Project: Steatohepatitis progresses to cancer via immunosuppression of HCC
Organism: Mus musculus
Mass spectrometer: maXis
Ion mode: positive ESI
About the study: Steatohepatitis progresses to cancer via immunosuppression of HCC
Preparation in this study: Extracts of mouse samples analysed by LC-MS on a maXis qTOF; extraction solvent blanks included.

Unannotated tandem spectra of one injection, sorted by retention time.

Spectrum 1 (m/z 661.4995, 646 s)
{"mzs": [101.072,140.033,185.991,236.198,261.219,264.182,268.081,280.230,289.116,310.263,316.884,337.168,337.238,338.242,347.254,353.237,365.276,377.305,381.267,382.100,409.336,439.206,475.270,521.377,545.756,551.332,574.338,574.531,607.394,615.436,641.462,658.423,658.482,659.434,659.483,661.500],
 "intensities": [2,3,2,2,4,2,2,2,2,2,2,2,64,12,18,2,2,2,4,2,4,3,3,2,3,4,3,2,4,2,3,4,4,7,17,100]}

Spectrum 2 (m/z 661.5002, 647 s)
{"mzs": [184.075,306.239,335.132,337.236,338.235,347.259,348.259,381.291,424.326,439.200,525.496,658.379,658.482,659.336,659.437,659.479,661.500],
 "intensities": [2,2,2,52,15,15,2,2,2,3,2,2,2,2,3,7,100]}

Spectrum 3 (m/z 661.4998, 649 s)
{"mzs": [127.058,166.085,173.016,216.017,216.064,219.060,251.178,276.141,299.316,302.095,337.196,337.235,338.232,347.256,348.267,383.134,396.008,397.383,405.295,454.319,476.403,486.418,517.366,524.506,551.330,578.677,629.440,642.439,648.479,651.389,658.472,659.316,659.404,659.442,659.487,661.501],
 "intensities": [2,2,2,2,10,1,2,2,2,2,2,37,12,7,1,2,2,1,2,2,2,2,2,3,3,1,2,2,2,2,3,2,3,4,9,100]}

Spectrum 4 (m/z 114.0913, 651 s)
{"mzs": [96.079,114.091],
 "intensities": [14,100]}

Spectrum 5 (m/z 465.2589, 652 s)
{"mzs": [126.022,146.976,166.092,174.090,186.099,188.046,189.104,202.118,215.117,216.124,229.133,261.185,263.113,264.139,304.241,317.129,332.148,373.196,375.202,385.194,387.209,389.189,401.222,410.196,411.846,414.248,416.237,417.250,417.313,417.368,431.275,444.241,445.369,462.371,463.344,465.258],
 "intensities": [18,9,8,13,9,11,13,14,9,14,10,9,15,10,10,12,9,11,10,13,11,11,15,12,9,11,25,14,10,22,23,8,31,11,19,100]}

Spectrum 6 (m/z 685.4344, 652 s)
{"mzs": [120.064,125.094,151.017,181.077,194.997,226.158,238.042,255.132,276.928,286.018,293.148,297.185,298.214,300.122,315.231,345.277,345.979,364.256,373.997,374.277,387.124,391.254,405.128,437.062,441.201,466.247,485.359,535.679,566.102,639.154,645.497,652.512,681.530,682.469,683.455,685.436],
 "intensities": [4,4,5,3,4,5,10,5,5,6,4,6,4,6,4,5,4,4,5,6,4,5,5,4,4,4,4,4,4,4,5,4,4,5,14,100]}

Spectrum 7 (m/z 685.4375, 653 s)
{"mzs": [114.059,119.954,131.075,148.007,169.100,176.998,180.119,197.083,208.968,215.020,215.055,254.063,263.148,296.235,331.313,349.275,352.901,357.265,416.266,430.056,441.728,499.108,502.323,534.253,540.370,541.409,555.223,561.408,644.490,645.474,651.418,661.005,672.852,682.444,683.446,685.439],
 "intensities": [4,4,4,4,4,4,8,5,5,4,6,6,6,5,4,4,4,5,5,7,5,4,6,4,5,4,5,6,7,4,8,6,4,4,10,100]}

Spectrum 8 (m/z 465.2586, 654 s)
{"mzs": [83.084,137.060,168.077,172.126,174.088,178.033,181.140,194.083,202.036,215.115,216.148,262.130,263.126,278.142,285.277,319.328,320.179,332.133,343.983,357.199,358.320,360.177,387.175,387.218,401.231,416.248,417.248,417.376,418.261,419.247,431.266,432.272,441.930,462.309,463.318,465.257],
 "intensities": [20,20,18,13,19,11,13,11,10,10,15,11,17,10,11,13,10,10,11,13,11,19,12,11,13,33,25,12,18,11,49,21,12,11,16,100]}

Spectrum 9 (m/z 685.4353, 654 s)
{"mzs": [166.100,194.999,195.068,243.225,275.140,277.218,280.231,285.955,294.154,308.207,311.238,323.175,332.306,373.274,381.298,383.377,413.303,449.305,463.350,476.271,497.133,522.429,533.293,551.337,564.515,594.476,628.703,643.280,644.444,670.010,674.425,682.476,682.564,683.438,683.509,685.432],
 "intensities": [4,6,5,4,4,5,5,4,4,4,6,7,5,6,4,6,5,5,4,7,4,4,4,4,4,4,4,4,4,4,4,9,4,7,4,100]}

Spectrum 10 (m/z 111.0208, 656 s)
{"mzs": [87.003,88.006,97.010,98.017,99.017,100.015,106.017,109.019],
 "intensities": [12,24,100,11,18,25,42,24]}

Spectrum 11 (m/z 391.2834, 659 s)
{"mzs": [116.950,161.132,166.130,178.968,188.972,223.054,223.148,224.060,227.063,233.224,246.165,251.082,270.083,346.227,359.784,361.197,371.255,383.357,386.932,389.265,391.281],
 "intensities": [5,5,4,5,4,6,5,4,5,5,4,4,5,7,5,6,4,3,2,10,100]}

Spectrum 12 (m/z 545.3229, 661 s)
{"mzs": [83.086,85.063,137.061,142.992,165.094,176.984,188.017,191.179,195.127,226.964,239.129,247.932,269.032,301.265,313.269,357.229,367.258,369.008,393.242,405.450,407.260,412.813,417.377,418.376,419.297,429.387,432.211,448.307,448.405,480.849,497.325,537.363,539.379,542.300,543.390,545.323],
 "intensities": [2,3,4,3,7,4,2,3,2,3,3,2,3,3,3,3,3,4,3,3,3,3,3,2,2,3,3,3,3,3,3,3,3,3,14,100]}

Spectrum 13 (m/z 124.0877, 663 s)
{"mzs": [123.092,123.114,124.039,124.087],
 "intensities": [23,2,14,100]}

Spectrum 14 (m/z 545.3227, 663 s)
{"mzs": [81.034,86.104,116.069,117.075,123.119,135.075,137.060,165.086,191.014,191.189,216.138,217.196,247.046,253.133,255.145,258.007,279.054,305.139,329.288,359.188,382.237,408.682,417.377,441.294,454.369,455.353,498.243,502.288,503.044,507.328,525.417,526.229,527.356,542.403,543.373,545.325],
 "intensities": [6,4,10,5,6,5,8,4,5,7,4,4,5,7,5,7,5,5,5,5,5,4,7,4,5,6,4,6,5,9,6,6,5,9,15,100]}

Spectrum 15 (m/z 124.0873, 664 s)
{"mzs": [115.964,124.087],
 "intensities": [2,100]}

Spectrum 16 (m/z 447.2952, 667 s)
{"mzs": [90.982,105.072,132.105,158.160,158.961,161.132,164.077,165.092,175.114,176.080,185.014,186.136,188.105,191.108,201.120,202.131,230.156,231.151,235.095,236.957,241.088,280.136,305.260,313.250,344.165,346.176,359.382,361.191,390.223,413.169,427.260,427.360,428.363,445.265,445.330,447.290],
 "intensities": [10,7,10,9,8,8,9,51,6,7,7,8,16,6,8,7,11,8,9,8,8,6,8,6,7,6,10,7,10,7,8,35,28,7,9,100]}

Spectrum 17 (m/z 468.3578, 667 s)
{"mzs": [107.086,118.972,139.988,148.074,165.093,176.020,176.985,183.040,184.887,218.152,218.919,220.062,225.787,253.186,264.180,301.061,303.085,305.272,351.219,351.256,366.345,372.138,395.228,427.282,428.257,428.284,453.336,460.225,460.705,465.369,465.416,466.239,466.368,466.446,466.537,468.357],
 "intensities": [13,10,8,7,9,7,8,9,9,9,7,8,16,8,6,7,9,7,8,9,12,6,21,8,8,8,8,9,9,31,12,9,7,8,10,100]}

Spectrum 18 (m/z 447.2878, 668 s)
{"mzs": [108.083,134.960,135.082,164.084,165.054,165.092,166.986,168.040,187.097,188.045,191.058,201.089,201.126,202.998,203.117,217.140,230.167,243.120,245.164,245.189,280.169,282.097,304.000,307.258,347.226,386.216,390.314,427.349,427.390,428.367,429.358,431.279,444.317,445.279,445.325,447.287],
 "intensities": [2,3,3,5,2,8,2,3,2,5,2,2,2,2,2,2,2,3,2,2,3,2,2,6,2,2,2,5,3,7,3,7,2,7,5,100]}

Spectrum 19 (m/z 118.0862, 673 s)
{"mzs": [76.934,118.087],
 "intensities": [5,100]}

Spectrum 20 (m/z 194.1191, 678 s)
{"mzs": [107.045,135.042,136.050,177.059,194.120],
 "intensities": [11,22,14,8,100]}

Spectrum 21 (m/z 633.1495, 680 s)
{"mzs": [179.089,188.020,199.784,202.113,216.140,217.145,223.063,225.053,282.047,287.012,295.226,297.093,299.066,301.065,336.267,337.241,355.090,356.069,357.024,357.062,372.117,373.030,373.091,431.176,431.349,479.428,573.084,578.389,623.894,629.428,629.549,630.205,630.411,630.459,631.448,633.149],
 "intensities": [2,2,3,2,2,2,4,4,2,2,3,2,2,2,2,2,2,3,2,2,2,2,2,2,2,3,2,2,2,4,2,2,6,3,4,100]}

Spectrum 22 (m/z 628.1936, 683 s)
{"mzs": [143.083,145.104,149.045,167.056,185.030,207.036,223.044,223.067,225.048,226.039,265.011,267.003,281.049,283.031,285.007,297.079,299.061,300.062,301.060,351.252,355.072,356.065,357.073,359.030,371.101,372.108,382.023,389.108,397.380,429.083,431.086,445.120,446.122,460.307,577.627,625.450],
 "intensities": [9,9,21,10,18,10,14,65,39,14,13,17,12,13,29,25,53,15,20,11,56,31,17,28,100,15,11,11,15,12,11,35,26,11,10,17]}

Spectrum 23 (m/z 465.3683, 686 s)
{"mzs": [119.056,145.102,164.970,175.147,190.126,203.113,233.145,240.903,254.153,259.095,339.178,341.257,369.256,379.145,382.066,428.357,446.389,448.274,462.352,463.116,463.249,463.318,463.359,465.369],
 "intensities": [15,5,5,5,11,8,7,7,9,7,6,4,6,7,4,6,5,3,4,7,7,50,39,100]}

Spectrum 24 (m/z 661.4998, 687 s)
{"mzs": [149.132,161.135,171.118,205.128,217.143,233.068,260.946,293.168,327.079,329.138,337.243,349.156,403.218,439.207,440.206,462.198,463.292,483.880,489.393,494.336,495.223,496.252,519.276,522.458,561.290,607.379,609.377,622.428,622.507,658.011,658.393,658.487,658.571,659.218,659.480,661.500],
 "intensities": [2,2,2,3,2,2,2,2,3,2,2,2,3,2,2,2,2,2,2,2,2,2,2,2,2,3,3,2,2,2,2,3,4,2,9,100]}

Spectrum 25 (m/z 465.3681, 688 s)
{"mzs": [121.070,137.124,145.104,150.054,159.070,185.972,212.997,240.101,245.854,249.117,281.222,295.232,346.235,366.062,375.935,382.237,397.219,399.994,401.258,416.228,418.325,418.937,427.739,433.343,436.350,438.933,440.765,440.841,441.125,449.077,455.333,462.273,463.166,463.228,463.325,465.367],
 "intensities": [5,3,3,4,4,2,3,5,4,3,3,5,3,4,3,3,3,3,5,5,3,2,3,4,4,3,3,3,4,3,5,3,8,3,10,100]}

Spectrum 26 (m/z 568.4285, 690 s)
{"mzs": [93.071,95.085,119.087,121.100,133.089,143.088,146.112,147.116,156.094,157.106,158.110,159.118,163.149,169.104,171.119,173.133,175.147,183.116,184.128,185.133,191.143,194.111,195.115,195.136,199.149,209.133,212.158,249.161,261.160,283.207,394.275,430.321,476.365,477.374,522.387,568.427],
 "intensities": [7,6,15,10,6,8,8,17,7,11,13,11,7,8,13,7,13,8,6,8,7,8,9,7,8,7,8,6,7,6,6,7,22,15,6,100]}

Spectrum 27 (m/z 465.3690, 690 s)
{"mzs": [110.956,126.062,137.132,138.985,141.161,143.002,158.966,184.078,185.072,203.120,223.073,227.946,242.933,265.143,281.140,300.073,310.259,325.311,341.201,341.249,362.948,363.288,368.117,395.159,401.079,407.240,409.244,423.359,425.173,426.772,433.340,445.195,447.953,463.321,463.368,465.368],
 "intensities": [15,9,7,5,5,6,6,5,7,6,4,7,7,8,8,5,5,6,8,5,4,5,6,4,8,5,6,6,4,10,4,7,4,19,20,100]}

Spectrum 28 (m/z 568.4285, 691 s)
{"mzs": [81.060,95.084,107.087,119.085,120.089,126.095,132.096,133.103,135.119,143.086,157.102,158.112,173.132,175.149,186.138,193.097,197.133,199.151,201.171,208.126,211.149,217.152,239.184,242.173,264.270,281.239,299.254,299.276,305.228,333.241,338.266,426.729,476.371,477.352,477.384,568.431],
 "intensities": [6,7,6,11,8,7,8,15,6,7,8,13,8,11,6,7,16,8,9,7,7,7,11,6,9,6,6,6,6,6,13,6,13,8,6,100]}

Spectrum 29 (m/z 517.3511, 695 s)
{"mzs": [109.064,124.017,128.067,132.065,137.024,193.158,226.950,254.157,254.873,257.226,296.202,316.184,336.176,359.210,386.318,394.747,423.340,433.302,451.375,452.336,452.376,457.341,458.328,466.784,475.307,484.272,489.353,491.363,498.399,500.358,502.408,514.387,515.136,515.265,515.323,517.347],
 "intensities": [4,6,6,4,6,5,4,9,4,5,5,5,7,5,4,4,4,4,4,4,5,9,4,5,5,5,9,4,4,4,7,5,4,5,5,100]}

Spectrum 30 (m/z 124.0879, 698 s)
{"mzs": [123.092,123.122,124.041,124.088],
 "intensities": [14,4,10,100]}

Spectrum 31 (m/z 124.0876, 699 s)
{"mzs": [123.051,123.092,123.966,124.042,124.088],
 "intensities": [2,12,2,12,100]}

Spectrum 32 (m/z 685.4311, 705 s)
{"mzs": [86.097,110.119,157.894,175.141,179.104,197.085,201.077,217.196,236.166,248.115,264.274,268.125,277.202,282.273,295.191,306.147,314.088,317.262,375.147,390.234,408.211,423.366,471.415,519.441,578.692,579.485,593.727,610.459,643.291,656.479,664.484,672.366,682.417,683.434,683.490,685.436],
 "intensities": [3,4,3,3,3,4,3,3,3,3,3,3,3,3,3,4,3,3,3,3,3,4,4,3,3,3,3,3,8,3,3,3,3,6,13,100]}

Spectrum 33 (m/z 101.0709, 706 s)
{"mzs": [89.003,98.504,101.073],
 "intensities": [4,10,100]}

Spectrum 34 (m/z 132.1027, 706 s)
{"mzs": [86.096,87.099,107.019,109.008,132.100],
 "intensities": [100,8,6,13,51]}

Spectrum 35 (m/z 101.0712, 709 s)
{"mzs": [100.031,100.072,100.510,101.071],
 "intensities": [4,16,14,100]}

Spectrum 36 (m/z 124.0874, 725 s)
{"mzs": [123.093,123.964,124.039,124.088],
 "intensities": [18,4,10,100]}

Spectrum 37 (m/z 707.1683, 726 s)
{"mzs": [83.058,87.054,117.088,156.980,184.074,200.115,224.063,225.060,226.045,252.193,300.193,355.068,357.070,371.091,372.097,373.097,395.350,396.331,427.319,431.092,447.117,683.451,685.233,685.534,701.485,703.504,703.570,704.487,704.527,705.418,705.472,705.527,705.578,707.168],
 "intensities": [4,2,2,2,3,2,2,2,4,2,2,2,3,2,3,4,3,2,2,2,2,2,2,2,2,3,2,3,5,2,3,2,4,100]}

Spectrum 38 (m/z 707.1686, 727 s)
{"mzs": [223.067,287.014,297.091,299.085,355.062,356.073,357.069,359.027,371.105,372.099,373.099,374.105,395.357,396.341,407.303,429.093,430.096,431.098,438.795,439.206,445.117,447.099,641.486,646.823,669.157,703.506,703.559,704.228,704.522,705.221,705.473,705.533,707.167],
 "intensities": [2,1,2,1,1,1,2,1,2,2,3,1,2,1,1,1,1,1,1,1,1,1,1,1,1,2,1,1,1,1,2,2,100]}

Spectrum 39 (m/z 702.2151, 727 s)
{"mzs": [101.072,149.044,167.062,223.066,225.042,225.066,268.051,281.054,285.008,286.009,297.083,299.063,300.060,303.031,341.019,354.859,355.071,356.069,357.053,359.026,371.099,372.103,373.106,429.085,430.093,445.120,447.113,496.332,667.184,699.154,699.354,699.473,699.501,700.476,700.512,702.213],
 "intensities": [19,25,16,28,37,17,14,28,36,14,18,69,19,18,19,13,80,27,13,41,100,29,18,14,22,34,17,16,13,13,15,24,22,20,24,13]}

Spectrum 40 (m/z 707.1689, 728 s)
{"mzs": [223.064,224.064,243.155,266.019,282.051,285.007,286.013,297.079,299.072,341.030,356.075,357.069,359.035,360.032,371.108,372.105,373.103,375.096,407.257,427.358,446.124,447.118,513.350,521.148,619.206,669.164,689.483,703.281,703.457,703.524,704.225,704.518,705.524,707.168],
 "intensities": [4,2,1,1,1,1,1,1,2,1,1,2,2,1,2,2,1,1,1,1,1,3,1,1,1,1,1,1,1,2,1,1,5,100]}
